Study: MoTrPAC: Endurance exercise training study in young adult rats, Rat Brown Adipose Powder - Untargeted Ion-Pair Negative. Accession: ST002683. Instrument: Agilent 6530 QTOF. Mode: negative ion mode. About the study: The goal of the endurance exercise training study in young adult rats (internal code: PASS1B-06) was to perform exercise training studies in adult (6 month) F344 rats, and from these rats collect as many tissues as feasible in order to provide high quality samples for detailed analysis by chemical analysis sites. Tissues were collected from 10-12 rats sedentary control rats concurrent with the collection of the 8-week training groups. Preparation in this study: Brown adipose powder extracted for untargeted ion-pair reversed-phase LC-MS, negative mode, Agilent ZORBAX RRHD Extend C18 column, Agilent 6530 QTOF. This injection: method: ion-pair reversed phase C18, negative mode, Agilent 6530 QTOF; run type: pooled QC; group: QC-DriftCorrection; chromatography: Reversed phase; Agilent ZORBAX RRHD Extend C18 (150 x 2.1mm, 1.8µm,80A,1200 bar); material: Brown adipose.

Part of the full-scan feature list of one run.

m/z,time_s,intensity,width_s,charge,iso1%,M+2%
1156.010,864,3.2e3,40,-,-,-
1042.004,864,3.1e3,35,-,-,-
1096.003,864,3.0e3,36,-,-,-
1146.010,864,2.9e3,23,-,-,-
933.995,864,2.5e3,28,-,-,-
993.995,864,2.5e3,31,-,-,-
893.983,864,2.4e3,26,-,-,-
930.005,864,2.2e3,24,-,-,-
498.277,864,2.1e3,13,-,-,-
503.296,865,8.3e3,4,-,-,-
1184.010,865,3.6e3,30,-,-,-
1118.008,865,3.1e3,40,-,-,-
995.989,865,3.1e3,39,-,-,-
566.291,865,2.9e3,5,-,-,-
255.223,865,2.8e3,37,-,-,-
945.995,865,2.8e3,32,-,-,-
1058.011,865,2.6e3,6,-,-,-
384.115,865,2.3e3,9,-,-,-
931.993,865,2.2e3,37,-,-,-
937.997,865,2.1e3,23,1,85,-
250.134,865,2.1e3,4,-,-,-
891.964,866,9.4e3,10,1,33,-
309.141,866,4.3e3,13,-,-,-
1136.004,866,3.4e3,32,-,-,-
1140.006,866,3.3e3,40,-,-,-
1170.012,866,3.2e3,38,-,-,-
1069.997,866,3.1e3,29,-,-,-
1054.005,866,3.0e3,32,-,-,-
1010.001,866,3.0e3,27,-,-,-
1074.005,866,2.9e3,33,-,-,-
1016.000,866,2.9e3,31,-,-,-
1114.005,866,2.8e3,25,-,-,-
955.996,866,2.7e3,31,-,-,-
999.999,866,2.6e3,41,-,-,-
450.337,866,2.5e3,4,-,-,-
965.996,866,2.5e3,29,-,-,-
570.307,866,2.1e3,13,-,-,-
503.362,867,8.1e3,5,1,29,-
617.271,867,6.7e3,7,1,63,24
520.269,867,6.7e3,5,-,-,-
787.220,867,6.5e3,7,-,-,-
872.194,867,5.9e3,7,1,38,29
702.245,867,5.8e3,7,1,38,-
1146.884,867,5.1e3,10,-,-,-
948.240,867,5.1e3,5,1,43,-
957.168,867,4.9e3,6,1,53,-
595.290,867,4.7e3,5,-,-,-
1158.008,867,3.5e3,34,-,-,-
1142.011,867,3.5e3,38,-,-,-
1120.004,867,3.2e3,35,-,-,-
1160.007,867,3.0e3,37,-,-,-
975.995,867,2.8e3,35,-,-,-
970.000,867,2.7e3,35,-,-,-
796.493,867,2.7e3,5,-,-,-
1190.021,867,2.7e3,7,-,-,-
976.942,868,7.3e3,10,-,-,-
1061.911,868,6.4e3,9,-,-,-
1042.141,868,5.2e3,7,1,37,28
354.212,868,4.6e3,6,-,-,-
379.141,868,4.4e3,9,-,-,-
1127.116,868,3.8e3,6,1,63,37
1154.011,868,3.7e3,37,-,-,-
1061.998,868,3.7e3,27,-,-,-
1094.006,868,3.3e3,18,-,-,-
1080.000,868,3.0e3,32,-,-,-
1078.001,868,3.0e3,27,-,-,-
794.927,869,4.5e3,4,-,-,-
496.291,869,3.7e3,29,-,-,-
1166.011,869,3.5e3,44,-,-,-
1128.007,869,3.4e3,28,-,-,-
1090.003,869,3.3e3,36,-,-,-
1194.011,869,2.9e3,21,-,-,-
981.986,869,2.8e3,22,-,-,-
1038.998,869,2.3e3,19,-,-,-
493.321,869,2.1e3,20,-,-,-
472.323,870,4.4e3,6,-,-,-
1052.002,870,3.3e3,32,-,-,-
1112.015,870,2.9e3,41,-,-,-
1110.008,870,2.8e3,19,-,-,-
1172.012,870,2.7e3,20,-,-,-
963.993,870,2.7e3,26,-,-,-
388.233,872,7.8e3,5,1,28,-
1044.295,872,5.4e3,7,1,53,-
291.187,872,3.2e3,4,-,-,-
931.986,872,2.5e3,17,-,-,-
564.294,873,8.7e3,5,-,-,-
295.217,873,3.7e3,8,-,-,-
498.324,873,3.3e3,4,-,-,-
501.301,873,2.2e3,4,-,-,-
1088.986,873,2.2e3,8,-,-,-
352.232,873,2.1e3,49,-,-,-
581.314,874,6.4e3,5,1,41,-
611.360,874,5.0e3,11,-,-,-
283.254,874,4.4e3,17,-,-,-
283.229,874,4.3e3,5,-,-,-
494.312,874,3.9e3,36,-,-,-
683.234,875,9.1e3,5,1,27,22
529.314,875,6.4e3,6,1,43,-
768.208,875,5.0e3,5,1,37,-
853.182,875,3.6e3,4,-,-,-
